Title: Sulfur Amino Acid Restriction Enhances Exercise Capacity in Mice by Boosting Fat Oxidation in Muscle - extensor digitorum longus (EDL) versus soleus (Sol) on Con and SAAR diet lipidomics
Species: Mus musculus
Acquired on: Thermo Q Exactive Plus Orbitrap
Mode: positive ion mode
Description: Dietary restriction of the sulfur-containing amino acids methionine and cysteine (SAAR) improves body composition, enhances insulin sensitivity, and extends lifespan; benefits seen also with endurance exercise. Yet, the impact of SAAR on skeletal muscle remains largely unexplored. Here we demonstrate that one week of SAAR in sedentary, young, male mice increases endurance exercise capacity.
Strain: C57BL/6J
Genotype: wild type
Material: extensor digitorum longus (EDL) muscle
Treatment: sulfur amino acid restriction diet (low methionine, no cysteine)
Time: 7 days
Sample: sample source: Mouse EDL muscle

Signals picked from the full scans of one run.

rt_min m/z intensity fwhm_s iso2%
16.41 914.319 6.4e5 8 51
16.41 490.389 6.3e5 139 -
16.41 735.438 5.1e5 11 -
16.41 781.759 3.8e5 41 -
16.41 355.070 2.4e5 6 -
16.41 732.591 2.4e5 11 -
16.41 802.670 2.3e5 13 -
16.41 436.342 2.3e5 119 -
16.41 682.637 2.1e5 15 -
16.43 626.536 1.4e6 10 -
16.43 521.530 6.0e5 22 -
16.43 620.598 4.2e5 13 -
16.46 596.598 1.4e6 10 -
16.46 759.672 1.2e6 220 -
16.46 627.452 6.1e5 10 -
16.46 564.499 5.6e5 14 -
16.46 538.556 4.2e5 24 -
16.46 529.354 3.9e5 14 -
16.46 790.704 3.8e5 73 -
16.46 841.715 3.4e5 13 -
16.46 630.513 2.3e5 72 -
16.48 385.274 6.1e5 13 -
16.48 702.649 5.1e5 69 -
16.48 648.631 2.5e5 8 -
16.48 647.502 2.0e5 10 -
16.48 782.650 2.0e5 13 -
16.48 264.268 2.0e5 15 -
16.50 666.640 3.5e5 14 -
16.53 646.614 1.5e6 11 -
16.53 792.629 8.4e5 10 17
16.53 628.603 4.4e5 10 -
16.55 643.528 8.4e5 14 -
16.55 764.640 6.1e5 15 -
16.55 720.651 4.9e5 11 -
16.55 758.606 4.2e5 13 -
16.55 714.604 2.7e5 7 -
16.55 538.539 2.5e5 185 -
16.57 807.475 1.4e6 11 -
16.57 730.352 1.3e6 13 -
16.57 691.528 7.6e5 8 -
